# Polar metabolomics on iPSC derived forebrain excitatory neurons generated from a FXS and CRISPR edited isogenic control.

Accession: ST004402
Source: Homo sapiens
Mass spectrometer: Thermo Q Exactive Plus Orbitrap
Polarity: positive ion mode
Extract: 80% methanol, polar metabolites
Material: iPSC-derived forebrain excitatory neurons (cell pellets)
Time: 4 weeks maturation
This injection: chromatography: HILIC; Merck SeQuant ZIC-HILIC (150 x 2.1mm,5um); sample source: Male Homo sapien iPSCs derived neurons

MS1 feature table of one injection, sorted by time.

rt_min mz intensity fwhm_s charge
2.44 327.201 1.5e5 7 -
2.44 172.133 1.3e5 71 -
2.44 257.149 1.0e5 14 -
2.44 200.128 7.5e4 12 -
2.44 106.053 7.2e4 46 -
2.44 98.097 6.7e4 187 -
2.47 219.057 2.7e5 6 -
2.47 163.039 2.2e5 7 -
2.47 221.170 2.0e5 12 -
2.47 156.102 1.0e5 14 -
2.47 214.144 8.6e4 106 -
2.47 232.154 7.6e4 23 -
2.47 152.107 6.8e4 81 -
2.47 224.149 6.0e4 10 -
2.47 170.081 5.7e4 6 -
2.49 198.149 3.7e5 16 -
2.49 158.118 2.9e5 13 -
2.49 558.248 2.1e5 6 -
2.49 256.175 1.9e5 6 -
2.49 218.139 1.6e5 9 -
2.49 201.112 1.6e5 7 -
2.49 71.074 1.4e5 69 -
2.49 228.123 1.4e5 13 -
2.49 199.096 1.4e5 7 -
2.49 305.157 1.3e5 7 -
2.49 196.097 9.9e4 9 -
2.49 234.134 9.9e4 10 -
2.49 128.107 9.5e4 159 -
2.51 330.191 3.4e5 16 -
2.51 165.076 3.1e5 10 -
2.51 285.133 2.4e5 9 -
2.51 189.094 2.4e5 6 -
2.51 261.130 2.1e5 9 -
2.51 657.234 1.9e5 7 -
2.51 220.097 1.7e5 7 -
2.51 488.154 1.7e5 6 -
2.51 274.092 1.5e5 7 -
2.51 119.086 1.4e5 9 -
2.51 212.128 9.6e4 74 -
2.51 140.107 9.6e4 13 -
2.51 112.112 9.5e4 166 -
2.51 240.123 6.3e4 19 -
2.51 184.133 6.3e4 68 -
2.51 258.170 5.7e4 27 -
2.54 212.084 7.6e4 75 -
2.54 185.201 7.4e4 29 -
2.56 323.110 1.7e5 17 -
2.56 118.091 6.1e4 9 -
2.61 104.104 1.1e5 49 -
2.61 328.284 9.0e4 25 -
2.61 122.060 8.6e4 36 -
2.61 118.082 8.2e4 43 -
2.61 172.112 6.8e4 13 -
2.61 228.159 6.3e4 35 -
2.61 89.108 5.7e4 9 -
2.61 82.066 5.3e4 30 -
2.61 238.180 5.1e4 9 -
2.61 198.123 4.9e4 14 -
2.63 155.118 2.9e5 16 -
2.63 96.081 2.6e5 11 -
2.63 174.128 1.4e5 207 -
2.63 106.065 8.6e4 64 -
2.63 201.160 6.8e4 91 -
2.63 298.034 4.4e4 9 -
2.66 368.425 7.8e4 43 -
2.66 227.175 7.2e4 13 -
2.66 84.045 6.0e4 139 -
2.68 114.088 2.1e5 7 -
2.68 114.103 8.1e4 9 -
2.70 198.053 2.0e5 12 -
2.70 222.052 1.6e5 10 -
2.70 178.130 6.4e4 23 -
2.73 422.083 3.3e5 49 -
2.73 360.362 1.4e5 23 -
2.73 207.101 8.4e4 45 -
2.75 87.056 1.7e5 188 -
2.75 172.097 1.1e5 106 -
2.75 200.145 7.1e4 14 -
2.75 267.145 6.0e4 20 -
2.75 212.105 5.6e4 12 -
2.75 295.227 5.5e4 36 -
2.78 192.138 2.6e5 46 -
2.78 114.128 1.3e5 158 -
2.78 280.121 1.0e5 36 -
2.78 208.097 7.3e4 40 -
2.78 167.118 5.6e4 172 -
2.78 176.093 5.3e4 13 -
2.78 96.064 5.1e4 23 -
2.80 167.154 6.5e4 111 -
2.80 169.108 5.8e4 20 -
2.80 146.060 5.4e4 67 -
2.80 182.190 5.3e4 46 -
2.80 298.274 5.2e4 46 -
2.80 173.128 5.0e4 19 -
2.80 183.088 4.6e4 12 -
2.80 226.144 3.9e4 13 -
2.80 187.144 3.7e4 13 -
2.83 138.091 1.2e5 27 -
2.83 340.284 6.5e4 59 -
2.83 200.128 5.9e4 14 -
2.83 633.171 5.0e4 48 -
2.83 178.086 4.5e4 40 -
2.83 186.149 4.1e4 12 -
2.83 187.108 3.4e4 12 -
2.85 339.149 2.2e5 23 -
2.85 170.165 9.1e4 43 -
2.87 360.127 9.6e4 23 -
2.87 118.083 7.9e4 16 -
2.87 118.091 6.6e4 9 -
2.87 212.087 5.3e4 20 -
2.87 86.094 4.1e4 10 -
2.87 238.180 3.3e4 12 -
2.90 143.082 4.1e5 20 -
2.90 168.123 1.3e5 19 -
2.90 200.201 7.3e4 20 -
2.90 196.108 4.3e4 22 -
2.92 173.078 1.3e5 22 -
2.95 120.056 1.4e5 13 -
2.95 212.105 4.9e4 20 -
2.95 312.253 4.7e4 29 -
2.95 283.165 4.2e4 29 -
2.95 247.094 4.1e4 13 -
2.95 163.087 3.6e4 9 -
2.97 206.139 1.4e5 22 -
2.97 444.065 9.8e4 48 -
2.97 144.138 4.4e4 10 -
2.99 185.081 4.9e4 22 -
2.99 149.096 4.6e4 20 -
2.99 104.037 4.6e4 32 -
2.99 843.158 4.1e4 13 -
2.99 206.093 3.8e4 12 -
3.02 225.111 1.2e5 17 -
3.02 89.108 4.3e4 17 -
3.04 171.185 1.4e5 33 -
3.04 126.078 1.0e5 17 -
3.04 298.097 7.3e4 20 -
3.04 208.181 5.2e4 39 -
3.04 114.111 5.1e4 17 -
3.04 119.061 4.9e4 9 -
3.04 158.986 3.5e4 19 -
3.07 182.048 9.7e4 38 -
3.07 296.258 4.9e4 7 -
3.07 297.242 4.0e4 13 -
3.09 180.113 5.9e4 48 -
3.09 100.087 4.1e4 12 -
3.09 550.628 4.1e4 13 -
3.09 159.157 4.0e4 13 -
3.12 304.300 3.7e5 29 1
3.12 163.075 4.0e4 32 -
3.12 112.040 3.9e4 13 -
3.12 136.112 3.6e4 10 -
3.12 400.128 3.1e4 19 -
3.14 104.111 8.6e4 33 -
3.14 212.105 5.1e4 27 -
3.14 212.087 4.3e4 7 -
3.14 224.164 4.0e4 20 -
3.14 223.119 3.8e4 9 -
3.16 133.079 4.0e4 30 -
3.19 208.154 1.7e5 27 -
3.19 251.111 6.9e4 32 -
3.19 159.149 4.1e4 22 -
3.19 222.098 3.5e4 19 -
3.21 145.097 1.9e5 39 -
3.21 178.109 8.3e4 29 -
3.21 133.097 5.6e4 84 -
3.21 208.170 5.0e4 43 -
3.21 96.056 5.0e4 15 -
3.21 71.061 4.8e4 28 -
3.21 252.159 4.8e4 9 -
3.21 187.144 4.2e4 19 -
3.21 132.089 4.0e4 7 -
3.21 270.242 4.0e4 13 -
3.24 156.138 4.7e4 22 -
3.24 196.119 3.7e4 14 -
3.26 119.061 3.8e4 12 -
3.28 234.185 7.6e4 184 -
3.28 118.090 6.3e4 26 -
3.28 259.190 6.3e4 128 -
3.28 235.119 5.6e4 9 -
3.28 121.105 5.3e4 36 -
3.28 226.012 4.6e4 16 -
3.28 183.088 4.5e4 26 -
3.28 123.060 4.2e4 6 -
3.28 405.322 4.1e4 14 -
3.28 162.091 3.3e4 9 -
3.28 310.201 3.3e4 6 -
3.28 198.124 2.9e4 29 -
3.31 355.063 2.1e5 16 -
3.31 110.097 8.3e4 145 -
3.31 254.079 4.5e4 12 -
3.33 125.107 2.8e5 288 -
3.33 139.123 2.0e5 270 -
3.33 97.040 1.6e5 27 -
3.33 104.104 9.1e4 27 -
3.33 175.144 6.7e4 68 -
3.33 147.055 5.8e4 146 -
3.33 234.149 5.3e4 45 -
3.33 163.086 4.6e4 26 -
3.33 100.087 4.5e4 10 -
3.33 131.126 4.5e4 51 -
3.33 245.149 4.3e4 38 -
3.33 261.131 3.8e4 13 -
3.33 240.171 3.1e4 9 -
3.36 186.222 1.0e5 19 -
3.36 202.144 5.7e4 25 -
3.36 264.196 4.3e4 43 -
3.36 193.095 4.0e4 17 -
3.36 141.051 3.9e4 30 -
3.38 207.017 7.4e4 80 -
3.38 220.097 3.8e4 12 -
3.38 232.154 3.3e4 10 -
3.43 124.112 6.4e4 56 -
3.43 132.081 4.8e4 33 -
3.43 268.129 4.7e4 23 -
3.43 111.044 3.1e4 12 -
3.45 167.093 4.1e5 20 -
3.45 180.130 1.5e5 54 -
3.45 222.149 1.3e5 33 -
3.45 178.132 8.5e4 59 -
3.45 129.139 4.9e4 33 -
3.48 250.093 7.2e4 26 -
3.48 71.061 5.0e4 13 -
3.48 240.123 4.4e4 33 -
3.48 153.091 3.7e4 14 -
3.48 189.123 3.4e4 17 -
3.50 217.126 1.6e5 26 -
3.50 159.076 8.7e4 22 -
3.50 133.105 4.0e4 22 -
3.50 173.082 3.1e4 10 -
3.52 104.111 6.2e4 17 -
3.52 184.097 6.0e4 45 -
3.52 283.165 4.7e4 97 -
3.52 212.105 4.7e4 19 -
3.52 251.139 4.4e4 29 -
3.52 168.096 4.0e4 13 -
3.55 170.118 2.3e5 30 -
3.55 118.090 1.1e5 17 -
3.55 112.076 8.3e4 125 -
3.55 154.123 7.3e4 184 -
3.55 112.040 4.5e4 17 -
3.55 164.071 4.4e4 46 -
3.55 252.048 4.3e4 25 -
3.55 290.165 4.3e4 10 -
3.55 133.101 3.5e4 13 -
3.55 137.090 3.2e4 10 -
3.57 129.066 2.2e5 28 -
3.57 150.128 2.0e5 83 -
3.57 179.119 9.5e4 59 -
3.57 177.139 9.1e4 59 -
3.57 160.076 8.7e4 84 -
3.57 135.066 6.0e4 75 -
3.57 254.175 5.4e4 138 -
3.57 112.095 4.8e4 55 -
3.57 85.040 4.5e4 51 -
3.57 269.211 4.3e4 65 -
3.57 171.138 4.3e4 42 -
3.57 196.108 4.2e4 13 -
3.57 272.185 3.2e4 12 -
3.60 140.082 3.4e5 87 -
3.60 118.082 8.7e4 44 -
3.60 170.092 7.8e4 82 -
3.60 253.128 5.3e4 28 -
3.60 220.097 4.3e4 51 -
3.60 211.144 4.2e4 17 -
3.62 210.196 1.3e5 74 -
3.62 440.331 1.2e5 29 -
3.62 121.076 1.1e5 146 -
3.62 108.081 1.1e5 127 -
3.62 92.058 6.8e4 59 -
3.62 137.107 6.5e4 116 -
3.62 105.104 5.8e4 126 -
3.62 192.088 4.9e4 35 -
3.62 151.061 4.8e4 49 -
3.62 132.089 4.4e4 19 -
3.62 159.100 3.4e4 13 -
3.62 134.118 3.4e4 19 -
3.65 197.103 5.6e4 33 -
3.65 295.227 3.2e4 9 -
3.67 259.129 5.6e4 22 -
3.67 102.067 5.1e4 55 -
3.69 102.128 1.9e5 275 -
3.69 196.133 1.0e5 56 -
3.69 154.061 3.1e4 13 -
3.72 178.116 1.3e5 10 -
3.72 183.149 6.0e4 168 -
3.72 169.142 4.1e4 20 -
3.72 107.049 4.0e4 12 -
3.72 181.133 3.3e4 10 -
3.74 180.138 1.5e5 88 -
3.74 93.045 7.1e4 20 -
3.74 188.164 6.9e4 26 -
3.74 149.074 4.7e4 13 -
3.74 144.138 4.2e4 20 -
3.74 133.079 4.2e4 10 -
3.74 175.123 3.7e4 15 -
3.77 206.093 9.6e4 25 -
3.77 163.075 4.6e4 13 -
3.77 261.110 4.2e4 23 -
3.77 162.091 4.1e4 20 -
3.77 226.180 3.6e4 17 -
3.77 125.038 3.2e4 13 -
3.79 103.095 7.7e4 140 -
3.79 169.986 5.1e4 90 -
3.79 208.181 4.5e4 23 -
3.79 706.537 4.2e4 9 -
3.79 114.111 4.2e4 54 -
3.79 83.086 3.8e4 26 -
3.79 95.086 3.7e4 19 -
3.79 186.149 3.5e4 12 -
3.79 101.060 3.1e4 13 -
3.81 162.103 8.7e4 75 -
3.84 134.060 3.6e5 17 -
3.84 124.076 2.0e5 19 -
3.84 158.173 6.3e4 26 -
3.84 128.090 5.9e4 106 -
3.84 200.128 4.9e4 52 -
3.84 144.113 4.8e4 61 -
3.86 156.138 4.6e4 38 -
3.86 102.055 4.1e4 52 -
3.86 208.170 3.9e4 36 -
3.86 112.040 3.4e4 12 -
3.89 212.033 8.6e4 90 -
3.89 244.154 7.7e4 28 -
3.89 289.118 4.8e4 22 -
3.89 150.027 4.0e4 17 -
3.91 119.086 1.1e5 177 -
3.91 208.108 3.6e4 22 -
3.91 164.070 3.6e4 13 -
3.94 124.039 6.9e4 26 -
3.96 168.066 4.0e5 17 1
3.96 232.165 4.6e4 15 -
3.98 149.071 5.5e4 125 -
3.98 116.082 5.2e4 96 -
3.98 184.133 5.0e4 67 -
3.98 229.154 4.9e4 23 -
3.98 171.138 4.2e4 19 -
3.98 176.107 4.0e4 9 -
3.98 156.113 3.7e4 26 -
3.98 190.086 3.2e4 12 -
4.01 121.105 5.6e4 99 -
4.01 226.012 5.2e4 48 -
4.01 236.128 5.0e4 62 -
4.01 250.093 5.0e4 9 -
4.01 204.030 5.0e4 13 -
4.01 141.983 3.2e4 13 -
4.03 151.087 9.2e4 190 -
4.03 214.108 6.6e4 90 -
4.06 89.071 8.1e4 187 -
4.06 139.075 4.1e4 15 -
4.06 228.196 4.0e4 33 -
4.06 296.051 3.8e4 54 -
4.08 85.077 2.8e5 187 -
4.08 118.123 1.2e5 26 -
4.08 173.082 5.1e4 35 -
4.08 159.149 5.0e4 61 -
4.08 194.137 4.3e4 30 -
4.08 388.342 4.1e4 49 -
4.08 149.074 4.0e4 30 -
4.08 343.306 3.7e4 55 -
4.11 85.029 9.1e4 25 -
4.11 118.082 9.0e4 26 -
4.11 132.056 7.0e4 136 -
4.11 189.113 5.7e4 88 -
4.11 180.077 5.3e4 51 -
4.11 133.101 4.4e4 42 -
4.11 198.124 3.9e4 12 -
4.11 212.087 3.8e4 20 -
4.11 159.100 3.3e4 12 -
4.13 209.102 8.6e4 32 -
4.13 393.297 6.8e4 106 -
4.13 234.918 5.4e4 77 -
4.13 245.149 5.0e4 16 -
4.13 73.085 4.3e4 26 -
4.13 192.077 4.1e4 13 -
4.15 215.077 4.5e4 30 -
4.15 225.123 3.5e4 22 -
4.18 181.108 9.4e4 90 -
4.18 227.103 5.2e4 39 -
4.18 163.133 3.7e4 12 -
4.20 156.102 1.2e5 33 -
4.20 172.170 4.4e4 39 -
4.20 133.079 4.1e4 46 -
4.20 303.123 4.0e4 9 -
4.20 105.074 3.8e4 25 -
4.20 171.138 3.6e4 9 -
4.23 256.092 1.4e5 28 -
4.23 101.060 4.5e4 19 -
4.25 470.143 3.3e5 13 -
4.25 203.121 1.3e5 87 -
4.25 182.190 4.0e4 17 -
4.25 156.138 4.0e4 9 -
4.25 200.165 3.6e4 12 -
4.25 157.061 3.3e4 12 -
4.27 155.154 1.9e5 123 -
4.27 166.975 6.6e4 96 -
4.27 186.944 3.3e4 26 -
4.30 252.025 4.3e4 38 -
4.30 272.185 4.3e4 42 -
4.30 306.072 4.1e4 9 -
4.30 198.088 3.6e4 9 -
